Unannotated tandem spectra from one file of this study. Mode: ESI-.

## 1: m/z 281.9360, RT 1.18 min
[279.2301, 10000]

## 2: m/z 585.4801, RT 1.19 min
[257.2228, 1274]
[258.2251, 367]
[259.2361, 195]
[279.2263, 2371]
[280.2307, 221]
[281.2462, 8271]
[282.2471, 431]
[283.2568, 1873]
[301.2116, 5352]
[302.2133, 1779]
[303.2263, 3423]
[305.2477, 341]
[585.4813, 10000]

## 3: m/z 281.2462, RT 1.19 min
[263.2339, 10000]

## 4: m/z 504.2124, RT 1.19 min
[152.9924, 567]
[224.0306, 354]
[279.2302, 10000]

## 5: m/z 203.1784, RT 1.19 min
[79.9561, 2598]
[80.9617, 2401]
[87.0050, 472]
[87.0076, 964]
[96.9517, 964]
[96.9545, 7441]
[119.0439, 472]
[162.0154, 1437]
[162.0225, 10000]
[175.0318, 472]
[183.0113, 4153]

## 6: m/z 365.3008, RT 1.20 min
[269.2449, 10000]

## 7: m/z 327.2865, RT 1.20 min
[44.9958, 1825]
[45.9933, 1663]
[267.2280, 836]
[279.2592, 383]
[280.2307, 906]
[281.2415, 5215]
[281.2768, 10000]
[309.2760, 330]
[327.2834, 4734]

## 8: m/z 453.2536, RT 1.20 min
[57.0351, 431]
[71.0132, 452]
[99.0074, 1675]
[111.0087, 464]
[129.0189, 334]
[279.2353, 10000]

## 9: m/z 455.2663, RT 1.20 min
[57.0352, 462]
[71.0144, 329]
[85.0288, 362]
[99.0088, 1655]
[111.0103, 399]
[129.0190, 483]
[281.2507, 10000]

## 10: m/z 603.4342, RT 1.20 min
[203.1789, 358]
[257.2220, 2668]
[279.2254, 4421]
[281.2429, 223]
[301.2082, 6104]
[301.2155, 10000]
[581.4531, 456]
[603.4306, 9883]

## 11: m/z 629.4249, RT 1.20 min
[279.2329, 327]
[281.2528, 1138]
[405.2810, 617]
[602.4257, 10000]

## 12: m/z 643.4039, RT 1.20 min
[279.2311, 2810]
[281.2439, 2581]
[283.2592, 2103]
[419.2495, 207]
[616.3932, 10000]
